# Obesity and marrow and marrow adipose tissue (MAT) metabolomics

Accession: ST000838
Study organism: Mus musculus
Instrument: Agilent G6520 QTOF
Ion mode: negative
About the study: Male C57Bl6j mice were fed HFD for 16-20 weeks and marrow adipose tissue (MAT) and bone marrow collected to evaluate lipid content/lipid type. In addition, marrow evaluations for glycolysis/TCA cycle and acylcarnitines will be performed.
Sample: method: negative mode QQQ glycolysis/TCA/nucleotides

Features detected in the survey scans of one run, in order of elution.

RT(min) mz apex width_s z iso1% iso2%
13.38 119.019 1.5e3 132 - - -
13.38 471.261 8.3e2 19 - - -
13.38 236.923 7.9e2 14 - - -
13.40 332.919 9.1e2 23 - - -
13.40 499.282 8.8e2 6 - - -
13.41 253.012 1.1e3 13 - - -
13.41 531.289 1.1e3 10 - - -
13.41 541.278 9.1e2 22 - - -
13.41 516.284 8.6e2 15 - - -
13.41 491.270 7.8e2 18 - - -
13.43 502.262 1.2e3 22 - - -
13.43 727.369 9.4e2 8 - - -
13.43 346.096 8.8e2 33 - - -
13.43 432.269 8.6e2 7 - - -
13.45 530.312 1.1e3 25 - - -
13.45 449.295 1.0e3 25 - - -
13.45 460.237 8.7e2 37 - - -
13.46 444.244 1.5e3 144 - - -
13.46 519.276 7.8e2 7 - - -
13.48 531.297 9.9e2 7 - - -
13.48 291.103 8.1e2 12 - - -
13.50 284.270 1.6e3 260 - - -
13.50 297.030 9.0e2 27 - - -
13.50 419.212 8.2e2 11 - - -
13.50 623.330 8.0e2 13 - - -
13.51 473.269 1.0e3 47 - - -
13.51 504.287 1.0e3 10 - - -
13.51 663.347 8.3e2 6 - - -
13.51 431.187 7.8e2 11 - - -
13.51 543.295 7.6e2 25 - - -
13.53 194.910 1.5e3 55 - - -
13.53 527.280 1.1e3 41 - - -
13.53 263.059 8.7e2 17 - - -
13.55 248.045 1.5e3 7 - - -
13.55 294.892 9.0e2 60 - - -
13.55 250.043 8.7e2 13 - - -
13.56 270.908 9.7e2 10 - - -
13.56 241.220 7.8e2 20 - - -
13.58 472.247 1.5e3 9 - - -
13.58 219.847 9.7e2 55 - - -
13.58 348.877 9.2e2 52 - - -
13.58 475.279 7.6e2 7 - - -
13.60 281.250 8.8e2 31 - - -
13.61 447.264 9.0e2 17 - - -
13.63 253.021 1.2e3 11 - - -
13.63 516.282 7.9e2 10 - - -
13.65 253.017 1.4e3 20 - - -
13.65 380.978 1.1e3 58 - - -
13.65 586.351 8.4e2 19 - - -
13.66 485.264 7.8e2 24 - - -
13.70 502.265 1.1e3 21 - - -
13.70 421.230 8.8e2 7 - - -
13.70 623.320 8.2e2 16 - - -
13.71 330.977 1.2e3 33 - - -
13.71 177.040 1.1e3 64 - - -
13.71 389.124 1.1e3 25 - - -
13.71 449.290 1.0e3 11 - - -
13.71 471.257 8.6e2 24 - - -
13.73 326.024 1.2e3 9 - - -
13.73 440.872 8.8e2 9 - - -
13.73 230.919 8.5e2 48 - - -
13.73 241.222 7.9e2 8 - - -
13.75 442.872 8.3e2 40 - - -
13.76 338.899 1.1e3 24 - - -
13.76 294.889 9.4e2 18 - - -
13.76 227.202 8.9e2 27 - - -
13.78 297.031 1.0e3 16 - - -
13.78 449.295 8.8e2 9 - - -
13.78 729.363 8.6e2 23 1 49 -
13.80 259.926 1.0e3 27 - - -
13.80 543.287 8.1e2 16 - - -
13.80 514.291 7.6e2 10 - - -
13.81 212.932 1.8e3 142 - - -
13.81 293.894 9.9e2 41 - - -
13.81 511.291 8.0e2 7 - - -
13.83 272.890 8.1e2 23 - - -
13.84 250.983 1.8e3 146 - - -
13.84 270.901 1.2e3 19 - - -
13.84 221.844 8.8e2 35 - - -
13.86 341.035 1.5e3 95 1 22 -
13.86 235.924 1.2e3 53 - - -
13.86 275.109 1.2e3 33 - - -
13.86 297.826 1.1e3 79 - - -
13.86 208.073 9.4e2 85 - - -
13.86 699.359 8.7e2 21 - - -
13.88 419.218 9.6e2 30 - - -
13.88 174.061 8.0e2 52 - - -
13.88 491.267 7.8e2 12 - - -
13.89 505.281 1.2e3 35 - - -
13.91 431.183 7.7e2 15 - - -
13.93 367.069 8.5e2 8 - - -
13.96 270.907 1.1e3 11 - - -
13.96 346.098 8.1e2 34 - - -
13.98 134.889 1.7e3 7 - - -
13.98 459.309 7.6e2 6 - - -
13.99 464.271 8.7e2 24 - - -
13.99 169.835 8.7e2 18 - - -
13.99 662.106 8.0e2 13 - - -
13.99 605.346 7.7e2 79 - - -
14.01 673.349 1.2e3 45 - - -
14.01 623.325 7.9e2 39 - - -
14.01 447.271 7.9e2 10 - - -
14.03 449.291 1.1e3 22 - - -
14.03 259.820 8.8e2 23 - - -
14.04 421.226 8.0e2 19 - - -
14.06 637.348 8.9e2 47 - - -
14.06 471.265 8.8e2 14 - - -
14.06 544.305 8.1e2 27 - - -
14.08 474.253 1.0e3 56 - - -
14.08 514.292 8.4e2 21 - - -
14.09 449.297 1.0e3 8 - - -
14.09 516.281 1.0e3 26 - - -
14.09 195.035 9.4e2 13 - - -
14.09 499.279 8.6e2 55 - - -
14.09 434.300 8.3e2 9 - - -
14.11 248.046 1.5e3 49 - - -
14.11 502.265 1.3e3 42 - - -
14.11 504.284 1.1e3 34 - - -
14.11 416.271 1.1e3 81 - - -
14.11 193.054 8.6e2 6 - - -
14.11 260.921 7.8e2 13 - - -
14.13 517.282 1.5e3 86 1 44 -
14.13 637.355 8.3e2 16 - - -
14.18 505.284 1.2e3 10 - - -
14.18 208.071 8.2e2 8 - - -
14.19 132.869 1.5e3 95 - - -
14.19 253.018 1.1e3 4 - - -
14.19 332.919 1.1e3 41 - - -
14.19 259.923 8.9e2 24 - - -
14.19 579.335 8.0e2 43 1 36 -
14.19 285.100 7.5e2 24 - - -
14.21 276.054 1.0e3 6 - - -
14.21 401.201 7.8e2 68 - - -
14.23 485.274 9.7e2 8 - - -
14.23 500.261 8.2e2 56 - - -
14.23 281.252 7.9e2 24 - - -
14.24 331.106 1.4e3 22 - - -
14.24 663.353 1.0e3 43 - - -
14.24 543.291 8.9e2 48 - - -
14.24 338.903 7.9e2 14 - - -
14.26 431.181 8.0e2 9 - - -
14.26 468.242 7.7e2 14 - - -
14.28 304.066 1.3e3 97 - - -
14.28 177.041 8.8e2 18 - - -
14.29 255.825 1.8e3 56 - - -
14.29 458.224 9.8e2 45 - - -
14.31 463.270 1.8e3 58 - - -
14.31 445.237 9.4e2 13 - - -
14.33 530.310 1.3e3 40 - - -
14.33 348.878 1.0e3 60 - - -
14.33 128.035 9.1e2 135 - - -
14.33 193.057 7.8e2 17 - - -
14.34 335.905 1.1e3 29 - - -
14.34 259.923 1.0e3 9 - - -
14.34 195.037 9.1e2 10 - - -
14.36 261.059 1.8e3 149 - - -
14.36 214.917 8.0e2 48 - - -
14.36 442.870 7.9e2 30 - - -
14.38 270.900 1.3e3 22 - - -
14.38 134.866 1.2e3 7 - - -
14.38 415.182 8.8e2 34 - - -
14.38 270.935 8.8e2 14 - - -
14.38 491.275 8.7e2 20 - - -
14.39 370.872 1.2e3 111 - - -
14.39 356.998 1.2e3 98 - - -
14.41 304.067 1.0e3 14 - - -
14.41 293.894 9.2e2 24 - - -
14.41 435.281 7.6e2 53 - - -
14.44 299.822 1.0e3 67 - - -
14.46 330.978 1.0e3 9 - - -
14.46 485.266 8.8e2 19 - - -
14.47 462.271 1.4e3 76 - - -
14.47 250.041 8.2e2 10 - - -
14.47 360.148 7.7e2 10 - - -
14.49 326.025 1.4e3 40 - - -
14.49 545.294 8.7e2 21 - - -
14.51 477.273 7.9e2 7 - - -
14.52 445.246 9.2e2 10 - - -
14.52 532.305 7.8e2 22 - - -
14.54 365.892 1.2e3 80 - - -
14.54 169.835 8.0e2 92 - - -
14.54 605.347 7.9e2 19 - - -
14.56 527.280 1.2e3 90 - - -
14.56 447.271 1.2e3 38 - - -
14.57 504.291 1.4e3 28 - - -
14.57 313.909 1.3e3 62 - - -
14.57 474.248 1.0e3 12 - - -
14.57 259.922 9.8e2 9 - - -
14.59 294.892 1.0e3 122 - - -
14.61 673.354 1.1e3 6 - - -
14.61 446.242 1.1e3 22 - - -
14.61 458.228 9.3e2 12 - - -
14.61 663.345 9.2e2 20 - - -
14.61 367.065 7.5e2 57 - - -
14.62 195.036 1.0e3 37 - - -
14.64 253.017 1.3e3 13 - - -
14.64 464.268 7.6e2 10 - - -
14.66 134.888 1.7e3 9 - - -
14.66 235.924 1.2e3 37 - - -
14.66 419.213 1.0e3 19 - - -
14.66 297.034 8.3e2 31 - - -
14.67 372.138 8.3e2 43 - - -
14.67 617.348 7.7e2 24 - - -
14.71 519.270 8.0e2 10 - - -
14.72 516.289 9.4e2 16 - - -
14.72 233.062 9.2e2 13 - - -
14.72 177.037 7.7e2 16 - - -
14.74 527.286 1.0e3 9 - - -
14.77 699.359 1.1e3 105 - - -
14.79 326.024 1.4e3 37 - - -
14.79 421.223 7.9e2 19 - - -
14.81 530.314 1.4e3 34 - - -
14.81 545.295 9.1e2 15 - - -
14.82 416.268 9.2e2 9 - - -
14.84 288.070 1.5e3 81 - - -
14.84 259.924 1.2e3 22 - - -
14.84 491.268 1.1e3 9 - - -
14.86 459.310 8.7e2 21 - - -
14.86 390.254 8.3e2 75 - - -
14.87 330.979 1.1e3 14 - - -
14.87 499.286 1.0e3 6 - - -
14.87 445.237 1.0e3 11 - - -
14.87 275.108 1.0e3 45 - - -
14.87 156.946 9.5e2 69 - - -
14.87 460.238 8.7e2 21 - - -
14.89 270.901 1.2e3 27 - - -
14.89 471.260 1.2e3 38 - - -
14.89 416.272 1.1e3 57 - - -
14.89 543.298 9.8e2 39 - - -
14.89 475.273 8.3e2 5 - - -
14.89 431.181 7.8e2 35 - - -
14.91 490.282 1.2e3 11 - - -
14.91 348.879 1.2e3 40 - - -
14.91 270.941 9.3e2 9 - - -
14.92 250.981 1.6e3 8 - - -
14.96 317.100 1.3e3 15 - - -
14.97 491.276 1.1e3 11 - - -
14.97 331.924 8.2e2 23 - - -
14.97 374.142 7.7e2 19 - - -
14.99 250.984 1.5e3 11 - - -
15.01 119.018 1.4e3 51 - - -
15.01 531.299 1.2e3 97 - - -
15.01 195.039 9.5e2 11 - - -
15.01 458.229 8.1e2 17 - - -
15.01 358.158 8.0e2 19 - - -
15.04 291.102 8.2e2 26 - - -
15.06 389.124 1.4e3 33 - - -
15.06 418.235 1.1e3 29 - - -
15.06 477.272 7.8e2 30 - - -
15.07 637.345 1.1e3 16 - - -
15.07 516.281 9.6e2 42 - - -
15.07 390.258 7.8e2 12 - - -
15.09 198.957 1.6e3 232 - - -
15.09 260.922 8.2e2 50 - - -
15.11 338.900 1.2e3 108 - - -
15.11 528.294 7.9e2 16 - - -
15.12 447.274 1.2e3 17 - - -
15.12 471.268 9.1e2 10 - - -
15.12 544.294 7.7e2 6 - - -
15.14 270.901 1.1e3 12 - - -
15.14 270.941 1.0e3 8 - - -
15.14 514.288 1.0e3 8 - - -
15.14 130.995 8.2e2 16 - - -
15.14 519.281 7.6e2 47 - - -
15.15 330.977 9.1e2 5 - - -
15.17 195.035 1.1e3 35 - - -
15.17 194.910 1.0e3 31 - - -
15.17 545.294 9.5e2 12 - - -
15.17 506.292 7.9e2 10 - - -
15.17 417.183 7.7e2 15 - - -
15.19 605.353 7.7e2 7 1 55 -
15.20 475.296 9.1e2 12 - - -
15.20 367.069 8.4e2 24 - - -
15.22 473.270 1.4e3 96 - - -
15.22 259.924 1.2e3 31 - - -
15.25 421.230 8.8e2 9 - - -
15.27 491.271 1.1e3 16 - - -
15.29 516.290 1.1e3 16 - - -
15.29 310.104 7.6e2 17 - - -
15.30 531.293 1.1e3 9 - - -
15.30 532.314 1.0e3 68 - - -
15.30 418.233 9.0e2 14 - - -
15.32 288.071 1.4e3 28 - - -
15.32 335.907 1.3e3 52 - - -
15.32 445.240 1.1e3 17 - - -
15.34 275.108 9.9e2 21 - - -
15.35 500.274 8.8e2 12 - - -
15.35 310.110 7.6e2 19 - - -
15.37 195.038 9.5e2 7 - - -
15.39 637.352 1.2e3 19 - - -
15.39 194.907 1.1e3 13 - - -
15.39 214.918 9.0e2 24 - - -
15.39 372.140 8.0e2 23 - - -
15.40 473.275 1.4e3 12 - - -
15.40 221.847 1.1e3 10 - - -
15.42 177.041 1.0e3 75 - - -
15.44 390.256 9.2e2 20 - - -
15.44 331.922 8.2e2 22 - - -
15.44 434.297 7.8e2 5 - - -
15.44 415.183 7.7e2 15 - - -
15.45 348.880 1.2e3 33 - - -
15.45 289.101 9.8e2 9 - - -
15.47 346.097 9.6e2 92 - - -
15.47 579.331 9.1e2 77 - - -
15.47 130.993 7.9e2 25 - - -
15.50 337.902 1.6e3 138 - - -
15.50 485.269 1.1e3 67 - - -
15.50 335.911 1.0e3 10 - - -
15.50 546.313 7.9e2 40 - - -
15.50 174.060 7.6e2 52 - - -
15.54 317.098 1.2e3 28 - - -
15.54 605.347 8.7e2 24 1 51 -
15.55 543.300 8.4e2 9 - - -
15.57 530.317 1.7e3 30 - - -
15.57 259.819 1.1e3 89 - - -
15.57 475.283 9.9e2 33 - - -
15.57 545.299 9.2e2 30 - - -
15.57 623.328 8.9e2 82 - - -
15.57 260.924 8.4e2 11 - - -
15.59 504.296 1.5e3 9 - - -
15.59 221.845 1.3e3 100 - - -
15.59 447.271 1.3e3 30 - - -
15.59 528.299 8.3e2 9 - - -
15.62 517.277 1.7e3 6 - - -
15.62 473.268 1.3e3 5 - - -
15.64 458.225 1.0e3 38 - - -
15.65 435.288 9.0e2 30 - - -
15.65 390.253 8.0e2 4 - - -
15.69 446.240 1.3e3 70 - - -
15.69 403.189 9.6e2 38 - - -
15.69 500.267 8.8e2 20 - - -
15.69 285.102 8.5e2 36 - - -
15.70 729.361 1.1e3 127 1 51 -
15.70 544.305 8.4e2 37 - - -
15.70 404.997 7.9e2 81 - - -
15.70 464.277 7.8e2 24 - - -
15.72 416.272 1.2e3 55 - - -
15.72 499.282 1.2e3 61 - - -
15.72 527.282 1.1e3 43 - - -
15.72 418.235 1.1e3 58 - - -
15.72 208.073 1.1e3 16 - - -
15.72 460.237 1.0e3 41 - - -
15.72 477.274 9.2e2 8 - - -
15.72 225.046 8.0e2 25 - - -
15.74 313.911 1.6e3 80 - - -
15.74 447.264 1.0e3 4 - - -
15.74 415.183 9.2e2 19 - - -
15.74 367.069 9.1e2 25 - - -
15.74 374.150 8.4e2 14 - - -
15.74 765.348 7.6e2 48 - - -
15.75 505.282 1.8e3 156 - - -
15.75 605.350 9.7e2 44 - - -
15.77 134.894 1.9e3 16 - - -
15.77 390.131 9.3e2 137 - - -
15.77 310.105 8.6e2 11 - - -
15.77 417.190 8.6e2 70 - - -
15.78 326.025 1.7e3 50 - - -
15.78 390.258 9.5e2 21 - - -
15.78 432.254 8.7e2 12 - - -
15.78 546.317 7.9e2 9 - - -
15.78 297.033 7.9e2 40 - - -
15.78 352.863 7.5e2 48 - - -
15.80 299.823 1.6e3 73 - - -
15.80 389.125 1.5e3 33 - - -
15.80 445.242 1.3e3 39 - - -
15.80 259.819 1.3e3 69 - - -
15.80 432.264 8.8e2 11 - - -
15.80 545.295 8.5e2 29 - - -
15.80 581.359 8.2e2 6 - - -
15.80 328.023 8.1e2 30 - - -
15.80 511.288 8.0e2 22 - - -
15.80 477.268 7.7e2 11 - - -
15.82 474.253 1.2e3 43 - - -
15.82 458.231 8.3e2 7 - - -
15.83 330.977 1.3e3 11 - - -
15.83 288.070 1.2e3 45 - - -
15.83 348.879 1.1e3 33 - - -
15.85 491.273 1.2e3 12 - - -
15.85 194.909 9.9e2 8 - - -
15.85 235.926 9.6e2 63 - - -
15.85 335.800 8.5e2 24 - - -
15.85 541.287 7.8e2 22 - - -
15.87 389.133 1.5e3 15 - - -
15.87 317.100 1.3e3 30 - - -
15.87 516.284 1.1e3 16 - - -
15.87 543.294 1.0e3 30 - - -
15.87 177.038 8.3e2 11 - - -
15.87 360.150 8.0e2 20 - - -
15.88 389.188 8.3e2 10 - - -
15.90 134.867 1.5e3 21 - - -
15.90 697.354 1.2e3 227 1 53 -
15.90 208.075 9.6e2 29 - - -
15.90 458.229 9.6e2 9 - - -
15.92 250.983 1.7e3 83 - - -
15.92 419.212 1.3e3 7 - - -
15.92 253.016 1.2e3 11 - - -
15.92 356.999 1.0e3 36 - - -
15.92 375.179 1.0e3 17 - - -
15.92 372.140 8.7e2 91 - - -
15.92 329.026 7.6e2 18 - - -
